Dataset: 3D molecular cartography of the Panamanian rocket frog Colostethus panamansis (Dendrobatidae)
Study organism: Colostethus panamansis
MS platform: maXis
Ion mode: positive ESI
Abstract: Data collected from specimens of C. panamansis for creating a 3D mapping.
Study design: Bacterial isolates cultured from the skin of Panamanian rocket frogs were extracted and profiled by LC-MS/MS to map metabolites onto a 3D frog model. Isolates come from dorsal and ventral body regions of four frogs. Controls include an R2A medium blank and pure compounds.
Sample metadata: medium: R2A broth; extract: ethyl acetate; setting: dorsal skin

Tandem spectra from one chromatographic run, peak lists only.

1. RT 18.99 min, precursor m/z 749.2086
| m/z | rel. int. |
|---|---|
| 103.122 | 478 |
| 115.961 | 473 |
| 117.068 | 526 |
| 153.084 | 462 |
| 161.969 | 574 |
| 167.981 | 510 |
| 181.088 | 515 |
| 201.113 | 483 |
| 229.040 | 467 |
| 261.113 | 483 |
| 261.181 | 542 |
| 381.023 | 462 |
| 499.206 | 600 |
| 515.177 | 457 |
| 659.280 | 951 |
| 703.243 | 999 |
| 710.400 | 473 |
| 747.486 | 467 |

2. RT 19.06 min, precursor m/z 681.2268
| m/z | rel. int. |
|---|---|
| 107.050 | 128 |
| 149.084 | 136 |
| 173.079 | 160 |
| 253.214 | 135 |
| 321.235 | 239 |
| 333.203 | 184 |
| 386.179 | 250 |
| 427.218 | 136 |
| 585.747 | 142 |
| 589.259 | 163 |
| 591.273 | 999 |
| 592.290 | 283 |
| 593.291 | 214 |
| 635.270 | 167 |
| 635.312 | 131 |
| 635.493 | 131 |
| 679.398 | 139 |
| 679.458 | 304 |

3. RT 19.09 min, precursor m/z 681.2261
| m/z | rel. int. |
|---|---|
| 115.967 | 385 |
| 137.057 | 346 |
| 171.067 | 403 |
| 277.103 | 367 |
| 287.149 | 438 |
| 319.221 | 417 |
| 342.157 | 420 |
| 360.992 | 346 |
| 363.101 | 350 |
| 404.192 | 360 |
| 511.156 | 441 |
| 543.263 | 487 |
| 591.276 | 999 |
| 592.285 | 388 |
| 600.330 | 367 |
| 635.280 | 473 |
| 679.454 | 883 |
| 679.491 | 629 |

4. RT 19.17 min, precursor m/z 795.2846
| m/z | rel. int. |
|---|---|
| 101.059 | 476 |
| 121.105 | 323 |
| 132.064 | 396 |
| 139.112 | 370 |
| 149.129 | 363 |
| 221.068 | 479 |
| 246.089 | 349 |
| 251.127 | 610 |
| 309.132 | 316 |
| 319.232 | 316 |
| 335.078 | 349 |
| 360.726 | 370 |
| 407.207 | 349 |
| 427.339 | 356 |
| 635.263 | 418 |
| 705.339 | 999 |
| 749.345 | 813 |
| 756.140 | 367 |

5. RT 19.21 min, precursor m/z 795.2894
| m/z | rel. int. |
|---|---|
| 133.087 | 782 |
| 163.095 | 689 |
| 221.073 | 736 |
| 230.048 | 697 |
| 239.162 | 658 |
| 289.026 | 681 |
| 293.148 | 751 |
| 299.088 | 666 |
| 355.182 | 650 |
| 362.086 | 759 |
| 393.327 | 689 |
| 405.213 | 798 |
| 430.138 | 643 |
| 434.191 | 774 |
| 451.215 | 705 |
| 705.342 | 999 |
| 706.359 | 836 |
| 792.488 | 673 |

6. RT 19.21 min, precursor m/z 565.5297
| m/z | rel. int. |
|---|---|
| 211.133 | 106 |
| 212.097 | 58 |
| 226.089 | 59 |
| 265.106 | 58 |
| 281.286 | 66 |
| 282.279 | 999 |
| 283.292 | 124 |
| 287.156 | 52 |
| 299.086 | 52 |
| 299.301 | 197 |
| 300.317 | 66 |
| 309.324 | 88 |
| 310.310 | 512 |
| 311.312 | 87 |
| 327.336 | 59 |
| 328.341 | 54 |
| 403.282 | 64 |
| 459.249 | 55 |

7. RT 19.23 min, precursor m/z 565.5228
| m/z | rel. int. |
|---|---|
| 118.085 | 72 |
| 228.068 | 67 |
| 281.285 | 125 |
| 282.280 | 999 |
| 287.153 | 62 |
| 299.303 | 150 |
| 307.115 | 63 |
| 309.127 | 66 |
| 309.322 | 73 |
| 310.308 | 787 |
| 311.318 | 245 |
| 327.280 | 71 |
| 327.335 | 160 |
| 328.342 | 151 |
| 431.205 | 64 |
| 475.181 | 66 |
| 504.313 | 64 |
| 521.198 | 69 |

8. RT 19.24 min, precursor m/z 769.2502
| m/z | rel. int. |
|---|---|
| 97.070 | 826 |
| 123.038 | 967 |
| 123.118 | 755 |
| 131.030 | 608 |
| 132.036 | 621 |
| 137.132 | 557 |
| 138.058 | 653 |
| 140.066 | 659 |
| 221.067 | 730 |
| 265.104 | 973 |
| 266.108 | 999 |
| 318.950 | 647 |
| 327.186 | 602 |
| 328.268 | 551 |
| 337.161 | 583 |
| 337.229 | 640 |
| 661.896 | 659 |
| 767.364 | 839 |

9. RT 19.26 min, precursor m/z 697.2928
| m/z | rel. int. |
|---|---|
| 112.050 | 725 |
| 121.047 | 651 |
| 123.044 | 999 |
| 191.071 | 917 |
| 209.083 | 799 |
| 211.093 | 718 |
| 217.196 | 777 |
| 225.076 | 658 |
| 233.036 | 740 |
| 276.041 | 695 |
| 279.115 | 688 |
| 301.131 | 695 |
| 303.074 | 755 |
| 316.969 | 673 |
| 352.198 | 732 |
| 364.282 | 658 |
| 435.281 | 777 |
| 669.496 | 888 |

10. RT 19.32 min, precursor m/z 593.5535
| m/z | rel. int. |
|---|---|
| 165.162 | 45 |
| 193.082 | 59 |
| 203.108 | 43 |
| 217.233 | 37 |
| 275.153 | 41 |
| 279.154 | 89 |
| 287.106 | 40 |
| 301.153 | 37 |
| 305.199 | 45 |
| 309.325 | 200 |
| 310.312 | 999 |
| 311.315 | 97 |
| 327.334 | 170 |
| 328.341 | 95 |
| 329.211 | 51 |
| 338.250 | 68 |
| 387.335 | 37 |
| 590.393 | 37 |

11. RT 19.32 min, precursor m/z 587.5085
| m/z | rel. int. |
|---|---|
| 96.089 | 851 |
| 189.008 | 734 |
| 204.972 | 663 |
| 227.040 | 936 |
| 237.110 | 975 |
| 255.131 | 749 |
| 275.138 | 687 |
| 295.155 | 975 |
| 305.134 | 921 |
| 322.312 | 616 |
| 369.092 | 648 |
| 403.263 | 616 |
| 483.416 | 648 |
| 538.518 | 624 |
| 539.037 | 679 |
| 558.025 | 999 |
| 584.268 | 960 |
| 585.251 | 764 |

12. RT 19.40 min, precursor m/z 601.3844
| m/z | rel. int. |
|---|---|
| 119.084 | 83 |
| 127.066 | 87 |
| 137.052 | 92 |
| 155.072 | 88 |
| 157.087 | 82 |
| 182.049 | 999 |
| 197.078 | 96 |
| 213.105 | 84 |
| 229.043 | 83 |
| 250.105 | 208 |
| 253.103 | 102 |
| 257.142 | 108 |
| 295.149 | 92 |
| 321.228 | 74 |
| 353.196 | 77 |
| 388.077 | 74 |
| 533.360 | 323 |
| 534.367 | 90 |

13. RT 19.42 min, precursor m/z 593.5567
| m/z | rel. int. |
|---|---|
| 101.061 | 48 |
| 137.063 | 50 |
| 184.103 | 41 |
| 233.189 | 51 |
| 248.138 | 42 |
| 283.286 | 53 |
| 289.254 | 50 |
| 309.327 | 213 |
| 310.310 | 999 |
| 311.316 | 215 |
| 312.320 | 46 |
| 321.244 | 48 |
| 327.340 | 254 |
| 328.340 | 123 |
| 447.198 | 41 |
| 547.293 | 73 |
| 548.291 | 43 |
| 591.269 | 81 |

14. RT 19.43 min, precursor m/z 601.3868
| m/z | rel. int. |
|---|---|
| 113.099 | 78 |
| 123.042 | 81 |
| 152.160 | 70 |
| 182.049 | 999 |
| 183.054 | 96 |
| 194.051 | 64 |
| 197.074 | 59 |
| 250.112 | 140 |
| 251.113 | 58 |
| 285.129 | 74 |
| 288.999 | 65 |
| 307.292 | 73 |
| 321.227 | 66 |
| 335.294 | 74 |
| 533.358 | 230 |
| 534.370 | 64 |
| 599.138 | 70 |
| 599.528 | 80 |

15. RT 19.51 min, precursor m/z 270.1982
| m/z | rel. int. |
|---|---|
| 95.086 | 62 |
| 98.062 | 155 |
| 126.094 | 104 |
| 140.104 | 93 |
| 167.069 | 146 |
| 167.118 | 262 |
| 168.101 | 246 |
| 169.084 | 87 |
| 172.097 | 61 |
| 179.124 | 88 |
| 182.096 | 72 |
| 209.187 | 53 |
| 214.092 | 62 |
| 214.139 | 54 |
| 216.925 | 68 |
| 225.158 | 999 |
| 226.167 | 168 |
| 227.156 | 111 |

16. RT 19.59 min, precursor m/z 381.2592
| m/z | rel. int. |
|---|---|
| 112.076 | 182 |
| 126.089 | 320 |
| 128.101 | 126 |
| 152.071 | 108 |
| 169.039 | 124 |
| 177.094 | 100 |
| 180.101 | 160 |
| 207.097 | 112 |
| 219.129 | 100 |
| 225.162 | 215 |
| 234.113 | 272 |
| 279.178 | 125 |
| 291.170 | 999 |
| 292.175 | 148 |
| 322.212 | 258 |
| 336.231 | 925 |
| 337.230 | 404 |
| 343.228 | 110 |

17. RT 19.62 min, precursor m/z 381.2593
| m/z | rel. int. |
|---|---|
| 112.078 | 135 |
| 126.090 | 272 |
| 137.062 | 98 |
| 152.071 | 176 |
| 178.122 | 152 |
| 193.081 | 128 |
| 208.100 | 98 |
| 223.095 | 149 |
| 234.108 | 147 |
| 237.132 | 163 |
| 263.140 | 201 |
| 263.180 | 156 |
| 279.169 | 213 |
| 280.176 | 130 |
| 291.171 | 774 |
| 292.176 | 175 |
| 318.286 | 134 |
| 336.227 | 999 |

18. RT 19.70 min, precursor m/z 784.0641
| m/z | rel. int. |
|---|---|
| 135.084 | 525 |
| 141.049 | 660 |
| 179.102 | 427 |
| 193.084 | 432 |
| 195.067 | 483 |
| 214.111 | 455 |
| 229.100 | 646 |
| 286.160 | 999 |
| 295.153 | 944 |
| 320.143 | 427 |
| 461.390 | 497 |
| 472.146 | 465 |
| 504.270 | 455 |
| 554.016 | 455 |
| 559.293 | 502 |
| 669.514 | 553 |
| 781.177 | 437 |
| 782.194 | 479 |

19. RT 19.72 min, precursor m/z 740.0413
| m/z | rel. int. |
|---|---|
| 125.056 | 810 |
| 128.103 | 500 |
| 137.059 | 479 |
| 155.111 | 576 |
| 185.076 | 897 |
| 205.202 | 632 |
| 233.177 | 515 |
| 242.135 | 999 |
| 311.149 | 479 |
| 333.122 | 500 |
| 433.203 | 570 |
| 451.267 | 647 |
| 493.363 | 540 |
| 545.368 | 561 |
| 557.323 | 484 |
| 681.288 | 504 |
| 719.439 | 601 |
| 737.482 | 504 |

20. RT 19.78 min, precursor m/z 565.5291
| m/z | rel. int. |
|---|---|
| 167.146 | 66 |
| 199.096 | 41 |
| 229.054 | 60 |
| 249.104 | 49 |
| 249.167 | 38 |
| 281.294 | 159 |
| 282.279 | 999 |
| 283.289 | 122 |
| 299.306 | 260 |
| 300.311 | 38 |
| 309.205 | 43 |
| 309.328 | 130 |
| 310.310 | 758 |
| 311.316 | 247 |
| 327.342 | 131 |
| 477.212 | 47 |
| 519.262 | 45 |
| 563.377 | 75 |

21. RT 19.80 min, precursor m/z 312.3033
| m/z | rel. int. |
|---|---|
| 95.091 | 600 |
| 102.092 | 427 |
| 116.105 | 456 |
| 153.088 | 495 |
| 161.133 | 374 |
| 170.063 | 571 |
| 183.105 | 528 |
| 187.186 | 408 |
| 210.156 | 461 |
| 211.127 | 514 |
| 239.151 | 379 |
| 250.105 | 418 |
| 251.139 | 418 |
| 253.136 | 672 |
| 266.136 | 999 |
| 270.279 | 384 |
| 296.196 | 399 |
| 310.333 | 418 |

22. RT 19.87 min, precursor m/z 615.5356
| m/z | rel. int. |
|---|---|
| 137.058 | 842 |
| 176.127 | 455 |
| 177.133 | 522 |
| 207.144 | 500 |
| 210.183 | 662 |
| 219.058 | 488 |
| 233.077 | 668 |
| 245.225 | 606 |
| 251.030 | 887 |
| 251.124 | 999 |
| 282.271 | 455 |
| 334.171 | 511 |
| 353.183 | 477 |
| 415.062 | 449 |
| 422.248 | 466 |
| 448.305 | 438 |
| 559.519 | 859 |
| 586.242 | 466 |

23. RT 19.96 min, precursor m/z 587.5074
| m/z | rel. int. |
|---|---|
| 123.041 | 974 |
| 144.033 | 923 |
| 163.080 | 720 |
| 193.059 | 736 |
| 211.019 | 778 |
| 237.112 | 745 |
| 253.113 | 872 |
| 283.113 | 872 |
| 305.245 | 787 |
| 322.309 | 855 |
| 341.170 | 754 |
| 355.129 | 999 |
| 405.109 | 948 |
| 492.015 | 720 |
| 517.529 | 948 |
| 585.378 | 711 |
| 585.482 | 805 |
| 585.532 | 872 |

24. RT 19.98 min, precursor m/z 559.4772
| m/z | rel. int. |
|---|---|
| 184.976 | 626 |
| 193.121 | 538 |
| 226.043 | 582 |
| 227.046 | 867 |
| 228.036 | 999 |
| 239.083 | 554 |
| 242.971 | 521 |
| 261.131 | 724 |
| 270.987 | 850 |
| 283.061 | 543 |
| 286.015 | 653 |
| 287.006 | 576 |
| 295.152 | 543 |
| 300.070 | 636 |
| 358.068 | 697 |
| 359.068 | 615 |
| 363.260 | 549 |
| 516.225 | 510 |

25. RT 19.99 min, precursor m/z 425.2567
| m/z | rel. int. |
|---|---|
| 102.075 | 305 |
| 123.038 | 297 |
| 131.006 | 367 |
| 137.099 | 310 |
| 167.107 | 389 |
| 179.074 | 444 |
| 205.990 | 280 |
| 219.134 | 270 |
| 237.109 | 934 |
| 244.173 | 248 |
| 260.053 | 253 |
| 260.122 | 267 |
| 263.169 | 272 |
| 298.163 | 999 |
| 309.321 | 250 |
| 365.160 | 305 |
| 382.234 | 283 |
| 423.242 | 280 |

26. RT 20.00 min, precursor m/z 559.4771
| m/z | rel. int. |
|---|---|
| 127.072 | 453 |
| 150.127 | 522 |
| 153.053 | 453 |
| 195.102 | 444 |
| 216.917 | 453 |
| 224.069 | 471 |
| 227.038 | 513 |
| 232.074 | 476 |
| 251.033 | 462 |
| 277.137 | 444 |
| 283.059 | 522 |
| 301.054 | 513 |
| 303.075 | 546 |
| 322.969 | 518 |
| 329.175 | 444 |
| 355.076 | 999 |
| 557.418 | 541 |
| 557.474 | 462 |

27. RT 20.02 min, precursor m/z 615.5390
| m/z | rel. int. |
|---|---|
| 105.079 | 712 |
| 111.063 | 557 |
| 117.094 | 649 |
| 124.087 | 626 |
| 132.984 | 557 |
| 165.091 | 563 |
| 197.167 | 540 |
| 216.924 | 810 |
| 239.110 | 534 |
| 251.034 | 775 |
| 260.919 | 643 |
| 271.113 | 591 |
| 301.213 | 706 |
| 347.182 | 666 |
| 352.960 | 586 |
| 557.480 | 631 |
| 559.514 | 999 |
| 613.538 | 741 |

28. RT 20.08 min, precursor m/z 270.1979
| m/z | rel. int. |
|---|---|
| 98.063 | 153 |
| 124.114 | 45 |
| 126.092 | 120 |
| 140.106 | 350 |
| 141.094 | 47 |
| 149.105 | 60 |
| 150.085 | 42 |
| 167.119 | 115 |
| 167.204 | 39 |
| 168.102 | 283 |
| 169.107 | 98 |
| 179.122 | 66 |
| 207.149 | 252 |
| 215.085 | 42 |
| 224.144 | 57 |
| 225.159 | 999 |
| 226.157 | 169 |
| 230.152 | 60 |

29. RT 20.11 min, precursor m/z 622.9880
| m/z | rel. int. |
|---|---|
| 158.965 | 91 |
| 216.919 | 52 |
| 219.126 | 50 |
| 226.951 | 190 |
| 287.944 | 65 |
| 333.945 | 66 |
| 351.961 | 84 |
| 371.959 | 57 |
| 393.971 | 83 |
| 413.978 | 85 |
| 415.961 | 71 |
| 455.988 | 146 |
| 475.997 | 156 |
| 477.990 | 239 |
| 540.009 | 999 |
| 541.005 | 79 |
| 558.017 | 214 |
| 619.444 | 60 |

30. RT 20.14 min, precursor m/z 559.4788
| m/z | rel. int. |
|---|---|
| 123.040 | 156 |
| 130.110 | 122 |
| 158.963 | 911 |
| 172.031 | 150 |
| 216.920 | 643 |
| 218.924 | 256 |
| 226.951 | 999 |
| 227.954 | 158 |
| 244.171 | 212 |
| 251.034 | 273 |
| 287.159 | 123 |
| 352.895 | 127 |
| 415.254 | 144 |
| 501.344 | 136 |
| 512.251 | 142 |
| 515.325 | 171 |
| 557.421 | 240 |
| 557.496 | 248 |

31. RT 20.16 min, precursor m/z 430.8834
| m/z | rel. int. |
|---|---|
| 121.074 | 59 |
| 158.963 | 999 |
| 160.073 | 55 |
| 161.019 | 63 |
| 164.991 | 51 |
| 165.990 | 71 |
| 175.121 | 63 |
| 195.101 | 58 |
| 221.168 | 109 |
| 226.952 | 697 |
| 227.955 | 58 |
| 235.009 | 61 |
| 294.166 | 51 |
| 304.976 | 50 |
| 318.136 | 51 |
| 370.162 | 57 |
| 428.305 | 130 |
| 429.305 | 182 |

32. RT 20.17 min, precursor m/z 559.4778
| m/z | rel. int. |
|---|---|
| 131.006 | 87 |
| 153.050 | 86 |
| 158.966 | 594 |
| 162.051 | 161 |
| 175.036 | 88 |
| 215.026 | 151 |
| 216.922 | 859 |
| 218.918 | 448 |
| 226.951 | 999 |
| 247.201 | 87 |
| 251.032 | 79 |
| 270.983 | 96 |
| 284.914 | 127 |
| 377.243 | 79 |
| 441.077 | 83 |
| 493.183 | 81 |
| 557.463 | 112 |
| 557.506 | 117 |

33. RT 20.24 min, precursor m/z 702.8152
| m/z | rel. int. |
|---|---|
| 158.964 | 118 |
| 167.002 | 14 |
| 175.032 | 13 |
| 176.066 | 18 |
| 200.951 | 14 |
| 226.951 | 999 |
| 227.953 | 66 |
| 228.959 | 21 |
| 251.034 | 13 |
| 288.968 | 16 |
| 294.938 | 43 |
| 362.928 | 150 |
| 369.105 | 13 |
| 370.229 | 13 |
| 430.911 | 60 |
| 568.988 | 14 |
| 699.449 | 17 |
| 700.566 | 14 |

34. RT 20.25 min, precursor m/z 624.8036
| m/z | rel. int. |
|---|---|
| 158.963 | 108 |
| 186.956 | 19 |
| 216.919 | 197 |
| 217.919 | 19 |
| 218.914 | 27 |
| 226.952 | 248 |
| 351.965 | 22 |
| 352.902 | 17 |
| 393.971 | 21 |
| 415.972 | 20 |
| 420.893 | 23 |
| 476.004 | 31 |
| 477.988 | 39 |
| 540.009 | 101 |
| 541.012 | 20 |
| 558.018 | 44 |
| 622.030 | 999 |
| 623.023 | 108 |

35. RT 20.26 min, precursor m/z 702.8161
| m/z | rel. int. |
|---|---|
| 158.964 | 131 |
| 216.922 | 16 |
| 226.951 | 999 |
| 227.956 | 30 |
| 228.961 | 13 |
| 251.036 | 12 |
| 294.937 | 44 |
| 352.895 | 14 |
| 362.925 | 102 |
| 363.938 | 14 |
| 364.929 | 11 |
| 367.106 | 11 |
| 377.241 | 31 |
| 430.914 | 42 |
| 699.482 | 17 |

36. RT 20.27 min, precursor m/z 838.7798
| m/z | rel. int. |
|---|---|
| 158.964 | 71 |
| 216.923 | 30 |
| 218.919 | 17 |
| 226.951 | 999 |
| 227.954 | 19 |
| 228.964 | 21 |
| 294.939 | 121 |
| 362.925 | 470 |
| 363.922 | 17 |
| 377.248 | 18 |
| 387.012 | 27 |
| 430.914 | 374 |
| 430.972 | 18 |
| 431.914 | 29 |
| 498.898 | 54 |
| 566.891 | 33 |
| 835.588 | 21 |
| 837.095 | 16 |

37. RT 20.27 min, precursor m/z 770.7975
| m/z | rel. int. |
|---|---|
| 158.963 | 158 |
| 226.951 | 999 |
| 227.953 | 27 |
| 228.958 | 17 |
| 242.927 | 17 |
| 281.138 | 12 |
| 294.939 | 87 |
| 354.897 | 15 |
| 362.926 | 228 |
| 364.925 | 13 |
| 377.249 | 22 |
| 378.257 | 12 |
| 430.915 | 210 |
| 431.919 | 12 |
| 498.897 | 18 |
| 501.983 | 14 |
| 556.848 | 12 |
| 768.722 | 13 |

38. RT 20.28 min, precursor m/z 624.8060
| m/z | rel. int. |
|---|---|
| 148.942 | 14 |
| 158.965 | 72 |
| 216.923 | 174 |
| 218.917 | 26 |
| 226.951 | 205 |
| 269.941 | 17 |
| 349.960 | 15 |
| 352.899 | 30 |
| 393.973 | 34 |
| 413.980 | 14 |
| 415.970 | 28 |
| 455.986 | 34 |
| 477.995 | 60 |
| 540.004 | 70 |
| 541.009 | 44 |
| 558.038 | 32 |
| 622.030 | 999 |
| 623.031 | 212 |

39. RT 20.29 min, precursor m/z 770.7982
| m/z | rel. int. |
|---|---|
| 137.056 | 15 |
| 158.963 | 117 |
| 216.927 | 17 |
| 226.952 | 999 |
| 227.958 | 14 |
| 294.940 | 101 |
| 352.910 | 16 |
| 362.928 | 189 |
| 363.904 | 15 |
| 371.228 | 14 |
| 402.912 | 13 |
| 420.885 | 15 |
| 430.915 | 127 |
| 498.901 | 26 |
| 510.357 | 13 |
| 541.454 | 12 |
| 691.486 | 13 |
| 769.167 | 12 |

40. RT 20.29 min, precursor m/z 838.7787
| m/z | rel. int. |
|---|---|
| 158.964 | 164 |
| 200.959 | 24 |
| 216.919 | 37 |
| 218.921 | 27 |
| 226.952 | 999 |
| 227.949 | 22 |
| 242.927 | 20 |
| 290.851 | 21 |
| 294.935 | 95 |
| 362.924 | 475 |
| 370.225 | 21 |
| 420.882 | 20 |
| 422.881 | 41 |
| 430.915 | 351 |
| 431.924 | 36 |
| 498.900 | 71 |
| 566.887 | 71 |
| 773.596 | 19 |

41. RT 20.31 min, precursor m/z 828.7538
| m/z | rel. int. |
|---|---|
| 158.961 | 128 |
| 200.957 | 45 |
| 216.921 | 247 |
| 218.918 | 167 |
| 226.952 | 999 |
| 251.126 | 48 |
| 284.909 | 68 |
| 286.907 | 48 |
| 352.898 | 245 |
| 354.890 | 123 |
| 362.925 | 199 |
| 420.884 | 310 |
| 422.878 | 120 |
| 428.941 | 44 |
| 430.916 | 187 |
| 488.872 | 142 |
| 556.858 | 55 |
| 587.559 | 56 |

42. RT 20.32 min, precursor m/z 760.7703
| m/z | rel. int. |
|---|---|
| 158.964 | 120 |
| 216.923 | 471 |
| 218.927 | 68 |
| 226.951 | 999 |
| 228.956 | 55 |
| 294.935 | 64 |
| 311.005 | 42 |
| 352.902 | 199 |
| 354.899 | 173 |
| 362.928 | 92 |
| 420.885 | 133 |
| 422.882 | 88 |
| 428.833 | 47 |
| 488.867 | 78 |
| 559.507 | 43 |
| 567.776 | 45 |
| 692.991 | 41 |
| 757.579 | 65 |

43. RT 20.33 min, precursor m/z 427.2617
| m/z | rel. int. |
|---|---|
| 106.949 | 68 |
| 107.086 | 122 |
| 115.113 | 78 |
| 162.052 | 133 |
| 166.084 | 75 |
| 168.117 | 115 |
| 185.117 | 103 |
| 195.107 | 115 |
| 214.123 | 109 |
| 298.165 | 999 |
| 299.168 | 199 |
| 327.185 | 86 |
| 364.219 | 91 |
| 382.232 | 726 |
| 382.321 | 72 |
| 383.239 | 103 |
| 409.283 | 274 |
| 425.252 | 81 |

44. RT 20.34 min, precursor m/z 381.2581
| m/z | rel. int. |
|---|---|
| 112.076 | 163 |
| 126.090 | 190 |
| 178.089 | 135 |
| 178.121 | 68 |
| 180.101 | 155 |
| 206.119 | 68 |
| 225.158 | 162 |
| 234.113 | 519 |
| 235.115 | 69 |
| 236.127 | 110 |
| 263.141 | 109 |
| 263.176 | 84 |
| 279.170 | 212 |
| 291.170 | 930 |
| 292.177 | 147 |
| 322.211 | 80 |
| 336.227 | 999 |
| 337.231 | 118 |

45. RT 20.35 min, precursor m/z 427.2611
| m/z | rel. int. |
|---|---|
| 95.085 | 83 |
| 107.091 | 94 |
| 158.963 | 153 |
| 167.105 | 314 |
| 168.110 | 82 |
| 185.114 | 74 |
| 234.150 | 100 |
| 270.160 | 91 |
| 271.154 | 77 |
| 280.158 | 79 |
| 298.166 | 999 |
| 299.167 | 116 |
| 337.218 | 105 |
| 361.073 | 74 |
| 382.232 | 910 |
| 383.238 | 283 |
| 409.282 | 367 |
| 424.454 | 125 |

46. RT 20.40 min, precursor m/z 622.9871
| m/z | rel. int. |
|---|---|
| 125.997 | 120 |
| 226.951 | 143 |
| 267.942 | 90 |
| 287.944 | 83 |
| 291.944 | 77 |
| 331.953 | 129 |
| 373.964 | 113 |
| 393.969 | 324 |
| 413.974 | 135 |
| 415.970 | 242 |
| 455.988 | 269 |
| 457.987 | 156 |
| 475.998 | 308 |
| 477.991 | 347 |
| 478.991 | 132 |
| 540.005 | 999 |
| 541.015 | 81 |
| 558.018 | 357 |

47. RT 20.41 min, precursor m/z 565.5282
| m/z | rel. int. |
|---|---|
| 132.011 | 59 |
| 132.983 | 60 |
| 158.963 | 147 |
| 181.082 | 61 |
| 193.089 | 83 |
| 209.075 | 60 |
| 226.950 | 397 |
| 280.090 | 61 |
| 281.289 | 89 |
| 282.280 | 999 |
| 283.278 | 158 |
| 299.307 | 282 |
| 309.329 | 290 |
| 310.309 | 811 |
| 311.313 | 336 |
| 327.334 | 502 |
| 328.336 | 62 |
| 399.313 | 60 |

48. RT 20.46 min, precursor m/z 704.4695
| m/z | rel. int. |
|---|---|
| 191.183 | 48 |
| 209.044 | 38 |
| 239.236 | 101 |
| 240.242 | 39 |
| 242.951 | 48 |
| 251.233 | 35 |
| 259.042 | 46 |
| 294.278 | 96 |
| 325.272 | 82 |
| 348.891 | 37 |
| 366.061 | 36 |
| 561.489 | 158 |
| 562.487 | 88 |
| 563.421 | 37 |
| 563.502 | 999 |
| 564.508 | 430 |
| 565.508 | 85 |
| 607.223 | 41 |

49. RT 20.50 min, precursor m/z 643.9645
| m/z | rel. int. |
|---|---|
| 214.918 | 895 |
| 232.933 | 308 |
| 250.938 | 999 |
| 268.938 | 320 |
| 378.168 | 294 |
| 443.438 | 320 |
| 464.836 | 354 |
| 476.434 | 297 |
| 516.946 | 285 |
| 527.082 | 294 |
| 528.071 | 377 |
| 531.429 | 334 |
| 568.945 | 317 |
| 570.754 | 276 |
| 592.242 | 343 |
| 595.903 | 291 |
| 602.030 | 302 |
| 613.814 | 271 |

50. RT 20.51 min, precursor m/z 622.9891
| m/z | rel. int. |
|---|---|
| 287.945 | 49 |
| 289.946 | 67 |
| 331.955 | 119 |
| 351.961 | 81 |
| 353.961 | 65 |
| 373.958 | 60 |
| 393.969 | 261 |
| 413.976 | 174 |
| 415.972 | 160 |
| 455.985 | 225 |
| 457.981 | 105 |
| 475.994 | 201 |
| 477.990 | 460 |
| 478.989 | 62 |
| 540.006 | 999 |
| 541.008 | 116 |
| 558.017 | 389 |
| 559.014 | 53 |

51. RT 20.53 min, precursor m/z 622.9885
| m/z | rel. int. |
|---|---|
| 289.944 | 54 |
| 331.951 | 144 |
| 333.949 | 60 |
| 351.960 | 102 |
| 353.952 | 50 |
| 371.967 | 57 |
| 393.970 | 264 |
| 413.976 | 136 |
| 415.973 | 165 |
| 455.987 | 200 |
| 457.989 | 58 |
| 475.990 | 203 |
| 477.988 | 353 |
| 478.990 | 51 |
| 540.005 | 999 |
| 541.009 | 121 |
| 558.017 | 368 |
| 559.018 | 46 |

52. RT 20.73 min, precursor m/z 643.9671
| m/z | rel. int. |
|---|---|
| 98.997 | 633 |
| 166.085 | 510 |
| 253.085 | 587 |
| 290.995 | 407 |
| 325.908 | 613 |
| 348.792 | 386 |
| 375.009 | 432 |
| 392.213 | 463 |
| 393.966 | 644 |
| 437.709 | 500 |
| 456.816 | 391 |
| 503.681 | 561 |
| 534.999 | 510 |
| 570.734 | 504 |
| 573.841 | 510 |
| 596.811 | 510 |
| 600.731 | 443 |
| 602.022 | 999 |

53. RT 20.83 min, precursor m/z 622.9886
| m/z | rel. int. |
|---|---|
| 269.936 | 47 |
| 287.948 | 49 |
| 289.942 | 77 |
| 290.927 | 58 |
| 331.952 | 168 |
| 333.952 | 50 |
| 351.961 | 100 |
| 393.969 | 297 |
| 413.977 | 213 |
| 415.972 | 152 |
| 455.987 | 209 |
| 457.982 | 49 |
| 475.993 | 293 |
| 477.988 | 457 |
| 478.989 | 51 |
| 540.006 | 999 |
| 541.008 | 138 |
| 558.017 | 392 |

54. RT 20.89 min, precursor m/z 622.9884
| m/z | rel. int. |
|---|---|
| 269.936 | 51 |
| 287.948 | 73 |
| 289.944 | 74 |
| 291.939 | 64 |
| 331.954 | 116 |
| 349.964 | 57 |
| 351.961 | 123 |
| 393.971 | 179 |
| 395.970 | 51 |
| 413.977 | 142 |
| 415.971 | 154 |
| 455.988 | 165 |
| 457.981 | 62 |
| 475.992 | 239 |
| 477.988 | 363 |
| 540.007 | 999 |
| 541.009 | 116 |
| 558.018 | 335 |

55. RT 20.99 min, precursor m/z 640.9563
| m/z | rel. int. |
|---|---|
| 140.964 | 454 |
| 205.094 | 341 |
| 260.052 | 398 |
| 267.956 | 469 |
| 287.007 | 413 |
| 414.820 | 408 |
| 420.923 | 377 |
| 421.319 | 387 |
| 484.225 | 372 |
| 492.822 | 367 |
| 498.791 | 433 |
| 516.756 | 367 |
| 518.408 | 428 |
| 528.226 | 617 |
| 553.710 | 367 |
| 558.725 | 469 |
| 602.024 | 999 |
| 637.984 | 377 |

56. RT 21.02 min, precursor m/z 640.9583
| m/z | rel. int. |
|---|---|
| 259.975 | 372 |
| 264.905 | 307 |
| 351.954 | 307 |
| 365.856 | 307 |
| 378.823 | 467 |
| 391.968 | 450 |
| 397.847 | 303 |
| 404.121 | 398 |
| 432.780 | 316 |
| 434.045 | 303 |
| 464.743 | 320 |
| 498.001 | 316 |
| 513.003 | 303 |
| 542.030 | 355 |
| 597.015 | 337 |
| 602.021 | 999 |
| 609.987 | 337 |
| 622.032 | 411 |
